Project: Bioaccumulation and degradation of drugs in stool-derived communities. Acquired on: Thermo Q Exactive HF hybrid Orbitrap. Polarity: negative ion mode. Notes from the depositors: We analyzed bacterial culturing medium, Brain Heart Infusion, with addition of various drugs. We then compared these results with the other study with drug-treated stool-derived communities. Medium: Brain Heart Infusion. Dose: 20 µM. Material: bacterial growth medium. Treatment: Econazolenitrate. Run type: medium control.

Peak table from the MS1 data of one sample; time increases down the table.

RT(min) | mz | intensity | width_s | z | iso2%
2.63 | 277.123 | 3.8e5 | 2 | - | -
2.63 | 406.183 | 3.3e5 | 3 | - | -
2.63 | 474.221 | 2.2e5 | 2 | - | -
2.63 | 301.131 | 2.0e5 | 2 | - | -
2.64 | 395.131 | 8.5e5 | 3 | - | -
2.64 | 331.113 | 7.6e5 | 2 | - | -
2.64 | 435.246 | 6.0e5 | 2 | - | -
2.64 | 242.126 | 4.7e5 | 2 | - | -
2.64 | 353.049 | 3.7e5 | 3 | - | -
2.64 | 413.224 | 3.0e5 | 3 | - | -
2.64 | 439.193 | 2.9e5 | 2 | - | -
2.65 | 355.199 | 5.6e5 | 3 | - | -
2.65 | 372.139 | 2.1e5 | 3 | - | -
2.66 | 235.076 | 1.4e6 | 3 | - | -
2.66 | 190.974 | 1.3e6 | 3 | - | -
2.66 | 438.210 | 1.3e6 | 2 | 1 | -
2.66 | 315.094 | 1.2e6 | 2 | - | -
2.66 | 156.066 | 1.1e6 | 3 | - | -
2.66 | 436.157 | 9.7e5 | 2 | - | -
2.66 | 209.066 | 9.5e5 | 5 | - | -
2.66 | 383.167 | 5.8e5 | 2 | - | -
2.66 | 131.034 | 5.0e5 | 3 | - | -
2.66 | 171.040 | 4.0e5 | 2 | - | -
2.66 | 357.251 | 3.9e5 | 3 | - | -
2.66 | 202.072 | 3.2e5 | 2 | - | -
2.66 | 163.024 | 3.0e5 | 3 | - | -
2.66 | 202.035 | 2.8e5 | 3 | - | -
2.66 | 415.140 | 2.8e5 | 3 | - | -
2.66 | 313.078 | 2.7e5 | 2 | - | -
2.66 | 276.073 | 2.6e5 | 5 | - | -
2.66 | 371.194 | 2.5e5 | 5 | - | -
2.66 | 389.130 | 2.5e5 | 2 | - | -
2.66 | 472.241 | 1.9e5 | 7 | - | -
2.66 | 303.083 | 1.6e5 | 3 | - | -
2.66 | 412.220 | 1.4e6 | 3 | - | -
2.66 | 360.178 | 1.3e6 | 3 | 1 | -
2.66 | 348.124 | 1.2e6 | 2 | - | -
2.66 | 316.115 | 1.2e6 | 2 | - | -
2.66 | 387.061 | 9.3e5 | 3 | - | -
2.66 | 281.114 | 9.1e5 | 3 | 1 | -
2.66 | 278.981 | 8.9e5 | 3 | - | -
2.66 | 354.141 | 7.8e5 | 2 | - | -
2.66 | 130.061 | 7.5e5 | 2 | - | -
2.66 | 424.032 | 6.6e5 | 2 | - | -
2.66 | 332.183 | 5.6e5 | 2 | - | -
2.66 | 333.016 | 5.5e5 | 2 | - | -
2.66 | 358.125 | 4.9e5 | 5 | - | -
2.66 | 178.384 | 4.6e5 | 2 | - | -
2.66 | 179.731 | 4.6e5 | 2 | - | -
2.66 | 314.100 | 4.4e5 | 2 | - | -
2.66 | 410.178 | 4.3e5 | 2 | - | -
2.66 | 89.779 | 3.7e5 | 2 | - | -
2.66 | 454.205 | 3.4e5 | 3 | - | -
2.66 | 218.103 | 3.1e5 | 3 | - | -
2.66 | 247.043 | 2.8e5 | 2 | - | -
2.66 | 89.781 | 2.7e5 | 2 | - | -
2.66 | 272.089 | 2.5e5 | 4 | - | -
2.66 | 468.220 | 2.4e5 | 3 | - | -
2.67 | 424.194 | 1.5e6 | 3 | 1 | -
2.67 | 116.928 | 1.4e6 | 8 | - | -
2.67 | 229.047 | 1.4e6 | 2 | - | -
2.67 | 191.064 | 1.2e6 | 3 | - | -
2.67 | 279.099 | 1.2e6 | 3 | - | -
2.67 | 227.104 | 1.1e6 | 3 | - | -
2.67 | 278.125 | 1.1e6 | 4 | - | -
2.67 | 626.298 | 1.0e6 | 2 | 1 | -
2.67 | 470.152 | 9.7e5 | 2 | - | -
2.67 | 330.077 | 9.0e5 | 2 | 1 | -
2.67 | 262.086 | 8.5e5 | 2 | - | -
2.67 | 410.130 | 8.0e5 | 2 | - | -
2.67 | 196.073 | 7.6e5 | 1 | - | -
2.67 | 329.183 | 7.5e5 | 3 | - | -
2.67 | 265.094 | 7.0e5 | 2 | - | -
2.67 | 522.231 | 6.8e5 | 2 | - | -
2.67 | 130.050 | 6.8e5 | 3 | - | -
2.67 | 458.188 | 6.7e5 | 2 | - | -
2.67 | 187.941 | 6.7e5 | 6 | - | -
2.67 | 498.232 | 6.0e5 | 2 | - | -
2.67 | 131.045 | 6.0e5 | 1 | - | -
2.67 | 85.028 | 5.8e5 | 5 | - | -
2.67 | 205.035 | 5.2e5 | 7 | - | -
2.67 | 338.136 | 4.6e5 | 2 | - | -
2.67 | 417.199 | 4.0e5 | 7 | - | -
2.67 | 243.018 | 4.0e5 | 3 | - | -
2.67 | 431.215 | 3.9e5 | 4 | - | -
2.67 | 440.080 | 3.9e5 | 2 | - | -
2.67 | 245.078 | 3.8e5 | 3 | - | -
2.67 | 284.045 | 3.6e5 | 2 | - | -
2.67 | 529.264 | 3.0e5 | 2 | - | -
2.67 | 486.258 | 2.7e5 | 3 | - | -
2.67 | 456.247 | 2.6e5 | 1 | - | -
2.67 | 385.173 | 2.5e5 | 2 | - | -
2.67 | 269.051 | 2.4e5 | 2 | - | -
2.67 | 326.125 | 2.2e5 | 4 | - | -
2.67 | 473.225 | 2.0e5 | 4 | - | -
2.67 | 429.162 | 1.7e5 | 7 | - | -
2.68 | 345.104 | 1.4e6 | 2 | - | -
2.68 | 504.148 | 1.2e6 | 2 | 1 | -
2.68 | 525.232 | 1.1e6 | 2 | - | -
2.68 | 155.046 | 9.1e5 | 2 | - | -
2.68 | 560.240 | 8.0e5 | 2 | - | -
2.68 | 284.137 | 8.0e5 | 3 | - | -
2.68 | 191.055 | 7.5e5 | 2 | - | -
2.68 | 446.142 | 6.8e5 | 2 | - | -
2.68 | 484.215 | 4.9e5 | 2 | - | -
2.68 | 317.098 | 4.6e5 | 3 | - | -
2.68 | 234.062 | 3.1e5 | 3 | - | -
2.68 | 200.056 | 3.0e5 | 9 | - | -
2.68 | 298.070 | 3.0e5 | 2 | - | -
2.68 | 573.269 | 2.9e5 | 4 | - | -
2.68 | 392.118 | 2.9e5 | 4 | - | -
2.68 | 183.974 | 2.8e5 | 2 | - | -
2.68 | 393.152 | 2.7e5 | 3 | - | -
2.68 | 351.087 | 2.7e5 | 2 | - | -
2.68 | 633.290 | 2.7e5 | 2 | - | -
2.68 | 272.078 | 2.7e5 | 2 | - | -
2.68 | 261.088 | 2.4e5 | 3 | - | -
2.68 | 443.215 | 2.1e5 | 9 | - | -
2.68 | 312.022 | 1.9e5 | 3 | - | -
2.68 | 306.113 | 1.8e5 | 2 | - | -
2.68 | 354.105 | 1.6e5 | 3 | - | -
2.68 | 263.071 | 1.2e6 | 2 | 1 | -
2.68 | 315.168 | 1.1e6 | 6 | 1 | -
2.68 | 544.263 | 7.6e5 | 3 | - | -
2.68 | 317.045 | 2.7e5 | 3 | - | -
2.68 | 347.109 | 1.9e5 | 5 | - | -
2.68 | 225.007 | 1.7e5 | 4 | - | -
2.68 | 488.200 | 1.5e5 | 2 | - | -
2.68 | 61.032 | 1.4e5 | 3 | - | -
2.69 | 289.141 | 4.1e5 | 7 | - | -
2.69 | 495.258 | 2.7e5 | 3 | - | -
2.69 | 374.176 | 1.7e5 | 2 | - | -
2.70 | 435.189 | 1.1e6 | 4 | 1 | -
2.70 | 526.216 | 9.9e5 | 3 | - | -
2.70 | 202.997 | 3.6e5 | 4 | - | -
2.70 | 216.051 | 2.8e5 | 3 | - | -
2.70 | 574.273 | 2.4e5 | 4 | - | -
2.70 | 421.183 | 1.4e6 | 3 | 1 | -
2.70 | 226.039 | 1.4e6 | 3 | - | -
2.70 | 267.099 | 1.1e6 | 3 | - | -
2.70 | 298.114 | 1.0e6 | 3 | - | -
2.70 | 72.008 | 8.2e5 | 2 | - | -
2.70 | 259.091 | 7.6e5 | 2 | - | -
2.70 | 68.995 | 7.2e5 | 15 | - | -
2.70 | 331.163 | 6.4e5 | 5 | - | -
2.70 | 186.038 | 6.2e5 | 3 | - | -
2.70 | 317.136 | 4.9e5 | 2 | - | -
2.70 | 375.189 | 4.1e5 | 5 | - | -
2.70 | 349.162 | 3.9e5 | 13 | - | -
2.70 | 210.991 | 3.6e5 | 2 | - | -
2.70 | 201.124 | 3.5e5 | 3 | - | -
2.70 | 61.279 | 3.3e5 | 4 | - | -
2.70 | 217.976 | 2.9e5 | 2 | - | -
2.70 | 61.278 | 2.9e5 | 5 | - | -
2.70 | 206.067 | 2.9e5 | 2 | - | -
2.70 | 458.226 | 2.9e5 | 6 | - | -
2.70 | 276.102 | 2.8e5 | 2 | - | -
2.70 | 258.979 | 2.8e5 | 1 | - | -
2.70 | 201.099 | 2.7e5 | 2 | - | -
2.70 | 396.054 | 2.7e5 | 2 | - | -
2.70 | 313.152 | 2.5e5 | 2 | - | -
2.70 | 246.111 | 2.4e5 | 5 | - | -
2.70 | 262.057 | 2.4e5 | 9 | - | -
2.70 | 345.050 | 2.1e5 | 4 | - | -
2.70 | 229.156 | 2.1e5 | 6 | - | -
2.70 | 644.327 | 2.1e5 | 3 | - | -
2.70 | 173.056 | 1.8e5 | 4 | - | -
2.70 | 463.150 | 1.8e5 | 2 | - | -
2.70 | 206.049 | 1.8e5 | 4 | - | -
2.70 | 260.114 | 1.7e5 | 2 | - | -
2.70 | 262.094 | 1.5e5 | 2 | - | -
2.70 | 300.084 | 1.3e5 | 3 | - | -
2.71 | 170.990 | 1.4e6 | 2 | - | -
2.71 | 309.109 | 1.2e6 | 2 | - | -
2.71 | 191.029 | 1.2e6 | 4 | - | -
2.71 | 256.130 | 1.1e6 | 3 | - | -
2.71 | 628.311 | 1.0e6 | 3 | 1 | -
2.71 | 171.077 | 9.9e5 | 2 | - | -
2.71 | 753.380 | 8.5e5 | 3 | 1 | -
2.71 | 476.152 | 7.7e5 | 3 | - | -
2.71 | 182.057 | 7.6e5 | 3 | - | -
2.71 | 379.173 | 6.4e5 | 4 | - | -
2.71 | 140.966 | 4.7e5 | 2 | - | -
2.71 | 119.047 | 4.7e5 | 2 | - | -
2.71 | 266.078 | 3.7e5 | 2 | - | -
2.71 | 232.932 | 3.5e5 | 7 | - | -
2.71 | 115.087 | 2.7e5 | 2 | - | -
2.71 | 343.126 | 2.6e5 | 2 | - | -
2.71 | 389.204 | 2.1e5 | 3 | - | -
2.71 | 238.003 | 2.1e5 | 2 | - | -
2.71 | 275.125 | 2.0e5 | 7 | - | -
2.71 | 341.183 | 1.9e5 | 3 | - | -
2.71 | 180.066 | 1.7e5 | 7 | - | -
2.71 | 543.222 | 1.5e5 | 2 | - | -
2.71 | 192.066 | 1.4e5 | 6 | - | -
2.72 | 369.043 | 1.4e6 | 2 | 1 | -
2.72 | 295.094 | 1.0e6 | 2 | 1 | -
2.72 | 407.168 | 4.1e5 | 6 | - | -
2.72 | 663.300 | 3.2e5 | 3 | - | -
2.72 | 372.105 | 2.4e5 | 2 | - | -
2.72 | 383.167 | 2.3e5 | 2 | - | -
2.72 | 294.110 | 2.2e5 | 2 | - | -
2.72 | 415.147 | 1.8e5 | 5 | - | -
2.73 | 811.422 | 8.1e5 | 3 | 1 | -
2.73 | 288.120 | 7.3e5 | 3 | - | -
2.73 | 191.011 | 6.9e5 | 5 | - | -
2.73 | 385.137 | 6.5e5 | 3 | - | -
2.73 | 607.215 | 4.6e5 | 2 | - | -
2.73 | 366.131 | 3.5e5 | 3 | - | -
2.73 | 263.107 | 3.1e5 | 2 | - | -
2.73 | 357.178 | 2.7e5 | 3 | - | -
2.73 | 132.066 | 1.7e5 | 2 | - | -
2.73 | 460.169 | 1.6e5 | 2 | - | -
2.73 | 557.222 | 1.6e5 | 3 | - | -
2.73 | 150.041 | 1.3e5 | 2 | - | -
2.73 | 489.203 | 1.1e6 | 3 | - | -
2.73 | 163.024 | 7.4e5 | 3 | - | -
2.73 | 866.391 | 4.5e5 | 3 | 1 | -
2.73 | 569.294 | 4.3e5 | 3 | - | -
2.73 | 303.139 | 3.8e5 | 4 | - | -
2.73 | 428.215 | 3.5e5 | 3 | - | -
2.73 | 335.146 | 2.5e5 | 3 | - | -
2.73 | 470.189 | 2.3e5 | 3 | - | -
2.73 | 420.199 | 2.2e5 | 3 | - | -
2.73 | 380.147 | 2.1e5 | 6 | - | -
2.73 | 470.226 | 1.9e5 | 5 | - | -
2.73 | 303.029 | 1.5e5 | 2 | - | -
2.74 | 371.121 | 6.9e5 | 2 | - | -
2.74 | 333.150 | 6.9e5 | 5 | - | -
2.74 | 422.178 | 6.8e5 | 2 | - | -
2.74 | 241.130 | 5.1e5 | 2 | - | -
2.74 | 336.121 | 4.9e5 | 2 | - | -
2.74 | 456.210 | 4.8e5 | 3 | - | -
2.74 | 660.312 | 4.0e5 | 3 | 1 | -
2.74 | 188.056 | 3.9e5 | 2 | - | -
2.74 | 476.215 | 3.1e5 | 2 | - | -
2.74 | 321.049 | 2.9e5 | 3 | - | -
2.74 | 459.210 | 2.9e5 | 5 | - | -
2.74 | 330.094 | 2.9e5 | 2 | - | -
2.74 | 352.064 | 2.8e5 | 2 | - | -
2.74 | 514.252 | 2.8e5 | 3 | - | -
2.74 | 355.162 | 2.2e5 | 2 | - | -
2.74 | 526.252 | 2.1e5 | 2 | - | -
2.74 | 494.200 | 2.1e5 | 2 | - | -
2.74 | 372.189 | 1.8e5 | 3 | - | -
2.74 | 448.242 | 1.8e5 | 2 | - | -
2.74 | 530.247 | 1.7e5 | 2 | - | -
2.74 | 414.273 | 1.7e5 | 3 | - | -
2.74 | 235.046 | 1.6e5 | 4 | - | -
2.74 | 386.059 | 1.6e5 | 3 | - | -
2.74 | 204.088 | 1.6e5 | 3 | - | -
2.74 | 347.146 | 1.4e5 | 4 | - | -
2.74 | 405.200 | 1.4e5 | 3 | - | -
2.75 | 413.070 | 1.2e6 | 2 | 1 | -
2.75 | 308.125 | 7.7e5 | 2 | - | -
2.75 | 317.098 | 6.0e5 | 3 | - | -
2.75 | 478.191 | 4.9e5 | 2 | - | -
2.75 | 357.251 | 4.2e5 | 4 | - | -
2.75 | 374.118 | 3.9e5 | 2 | - | -
2.75 | 296.102 | 2.9e5 | 2 | - | -
2.75 | 541.263 | 2.8e5 | 3 | - | -
2.75 | 359.194 | 2.8e5 | 5 | - | -
2.75 | 625.333 | 2.8e5 | 2 | - | -
2.75 | 216.099 | 2.8e5 | 4 | - | -
2.75 | 410.107 | 2.6e5 | 2 | - | -
2.75 | 323.121 | 2.5e5 | 2 | - | -
2.75 | 295.006 | 1.9e5 | 1 | - | -
2.75 | 422.070 | 1.7e5 | 2 | - | -
2.75 | 314.136 | 1.7e5 | 2 | - | -
2.75 | 213.088 | 1.6e5 | 5 | - | -
2.75 | 210.088 | 1.1e6 | 2 | - | -
2.75 | 560.258 | 5.3e5 | 3 | - | -
2.75 | 197.012 | 2.4e5 | 2 | - | -
2.75 | 261.099 | 2.3e5 | 2 | - | -
2.75 | 351.141 | 2.1e5 | 2 | - | -
2.75 | 324.120 | 2.1e5 | 2 | - | -
2.75 | 355.235 | 1.9e5 | 3 | - | -
2.76 | 209.066 | 1.2e6 | 3 | 1 | -
2.76 | 685.319 | 8.6e5 | 3 | 2 | -
2.76 | 746.356 | 6.1e5 | 3 | 1 | -
2.76 | 341.109 | 4.9e5 | 2 | - | -
2.76 | 506.274 | 3.8e5 | 2 | - | -
2.76 | 657.323 | 2.3e5 | 2 | - | -
2.76 | 343.235 | 2.0e5 | 2 | - | -
2.76 | 165.074 | 1.8e5 | 13 | - | -
2.76 | 476.236 | 1.4e5 | 3 | - | -
2.76 | 129.936 | 1.4e5 | 3 | - | -
2.76 | 357.105 | 1.3e5 | 2 | - | -
2.77 | 210.991 | 1.5e6 | 2 | - | -
2.77 | 284.137 | 1.1e6 | 2 | - | -
2.77 | 270.121 | 4.6e5 | 2 | - | -
2.77 | 430.194 | 4.3e5 | 5 | - | -
2.77 | 251.079 | 4.0e5 | 2 | - | -
2.77 | 444.210 | 3.4e5 | 6 | - | -
2.77 | 420.236 | 2.6e5 | 3 | - | -
2.77 | 307.115 | 2.4e5 | 2 | - | -
2.77 | 645.311 | 2.3e5 | 3 | - | -
2.77 | 583.201 | 2.2e5 | 2 | - | -
2.77 | 325.017 | 2.1e5 | 2 | - | -
2.77 | 216.052 | 2.0e5 | 6 | - | -
2.77 | 716.349 | 2.0e5 | 3 | - | -
2.77 | 366.215 | 1.8e5 | 2 | - | -
2.77 | 473.153 | 1.7e5 | 3 | - | -
2.78 | 166.034 | 5.6e5 | 2 | - | -
2.78 | 572.115 | 3.5e5 | 3 | - | -
2.78 | 224.078 | 2.5e5 | 3 | - | -
2.78 | 452.179 | 2.5e5 | 3 | - | -
2.78 | 168.981 | 1.8e5 | 2 | - | -
2.78 | 229.083 | 1.1e6 | 3 | - | -
2.78 | 224.023 | 7.2e5 | 3 | - | -
2.78 | 320.173 | 4.9e5 | 2 | - | -
2.78 | 263.071 | 4.7e5 | 3 | - | -
2.78 | 338.184 | 4.7e5 | 3 | - | -
2.78 | 500.237 | 4.1e5 | 3 | 1 | -
2.78 | 691.235 | 3.3e5 | 3 | - | -
2.78 | 385.257 | 3.2e5 | 2 | - | -
2.78 | 343.162 | 2.2e5 | 2 | - | -
2.79 | 116.071 | 1.4e6 | 13 | - | -
2.79 | 504.148 | 1.2e6 | 3 | 1 | 11
2.79 | 517.214 | 1.1e6 | 2 | 1 | -
2.79 | 387.189 | 9.0e5 | 3 | 1 | -
2.79 | 428.215 | 6.9e5 | 2 | - | -
2.79 | 513.232 | 3.3e5 | 2 | - | -
2.79 | 264.109 | 2.4e5 | 4 | - | -
2.79 | 402.165 | 2.4e5 | 2 | - | -
2.79 | 444.174 | 1.8e5 | 2 | - | -
2.79 | 278.088 | 1.6e5 | 2 | - | -
2.79 | 75.525 | 1.6e5 | 2 | - | -
2.79 | 339.087 | 1.6e5 | 2 | - | -
2.80 | 253.131 | 1.0e6 | 2 | - | -
2.80 | 431.179 | 6.2e5 | 4 | 1 | -
2.80 | 188.104 | 6.0e5 | 2 | - | -
2.80 | 72.008 | 5.7e5 | 2 | - | -
2.80 | 287.136 | 3.6e5 | 5 | - | -
2.80 | 549.088 | 3.5e5 | 2 | - | -
2.80 | 353.183 | 3.3e5 | 2 | - | -
2.80 | 303.083 | 3.0e5 | 5 | - | -
2.80 | 474.221 | 2.8e5 | 6 | - | -
2.80 | 435.236 | 2.5e5 | 2 | - | -
2.80 | 172.022 | 2.3e5 | 2 | - | -
2.80 | 571.274 | 2.0e5 | 2 | - | -
2.80 | 231.061 | 1.7e5 | 2 | - | -
2.80 | 446.191 | 1.5e5 | 2 | - | -
2.80 | 261.109 | 1.4e5 | 4 | - | -
2.80 | 292.167 | 1.5e6 | 2 | 1 | -
2.80 | 74.024 | 1.4e6 | 2 | - | -
2.80 | 499.253 | 1.3e6 | 2 | 1 | -
2.80 | 392.114 | 1.2e6 | 2 | - | -
2.80 | 290.136 | 9.3e5 | 2 | - | -
2.80 | 429.199 | 6.2e5 | 3 | - | -
2.80 | 180.981 | 5.6e5 | 2 | - | -
2.80 | 191.035 | 5.2e5 | 5 | - | -
2.80 | 182.997 | 4.2e5 | 3 | - | -
2.80 | 447.210 | 3.7e5 | 2 | - | -
2.80 | 445.194 | 3.7e5 | 4 | - | -
2.80 | 369.043 | 3.4e5 | 2 | - | -
2.80 | 406.183 | 3.4e5 | 2 | - | -
2.80 | 210.007 | 3.2e5 | 2 | - | -
2.80 | 180.077 | 2.9e5 | 2 | - | -
2.80 | 390.152 | 2.1e5 | 2 | - | -
2.80 | 518.247 | 1.8e5 | 2 | - | -
2.80 | 331.178 | 1.7e5 | 2 | - | -
2.80 | 546.242 | 1.7e5 | 2 | - | -
2.81 | 403.149 | 9.7e5 | 2 | - | -
2.81 | 546.735 | 7.0e5 | 2 | - | -
2.81 | 246.109 | 6.3e5 | 3 | - | -
2.81 | 389.168 | 6.0e5 | 5 | - | -
2.81 | 191.033 | 5.8e5 | 7 | - | -
2.81 | 586.285 | 5.5e5 | 2 | - | -
2.81 | 88.987 | 5.3e5 | 4 | - | -
2.81 | 604.248 | 5.1e5 | 2 | - | -
2.81 | 238.987 | 4.7e5 | 4 | - | -
2.81 | 365.157 | 3.9e5 | 3 | - | -
2.81 | 399.054 | 3.4e5 | 2 | - | -
2.81 | 529.263 | 2.6e5 | 2 | - | -
2.81 | 573.253 | 2.2e5 | 2 | - | -
2.81 | 658.306 | 2.0e5 | 3 | - | -
2.81 | 300.120 | 2.0e5 | 2 | - | -
2.81 | 404.187 | 1.9e5 | 6 | - | -
2.81 | 396.189 | 1.8e5 | 2 | - | -
2.82 | 245.971 | 1.3e6 | 2 | - | -
2.82 | 87.008 | 8.8e5 | 2 | - | -
2.82 | 195.992 | 7.1e5 | 2 | - | -
2.82 | 183.970 | 7.0e5 | 2 | - | -
2.82 | 629.309 | 6.5e5 | 2 | - | -
2.82 | 383.115 | 5.7e5 | 2 | - | -
2.82 | 297.086 | 5.2e5 | 2 | - | -
2.82 | 145.551 | 4.4e5 | 2 | - | -
2.82 | 160.061 | 4.2e5 | 5 | - | -
2.82 | 146.542 | 4.2e5 | 2 | - | -
2.82 | 95.024 | 4.2e5 | 3 | - | -
2.82 | 191.003 | 4.1e5 | 3 | - | -
2.82 | 132.042 | 3.9e5 | 2 | - | -
2.82 | 278.125 | 3.4e5 | 4 | - | -
2.82 | 502.216 | 3.4e5 | 2 | - | -
2.82 | 419.131 | 3.1e5 | 4 | - | -
2.82 | 211.001 | 2.8e5 | 2 | - | -
2.82 | 335.146 | 2.8e5 | 2 | - | -
2.82 | 382.173 | 2.6e5 | 3 | - | -
2.82 | 268.050 | 2.6e5 | 2 | - | -
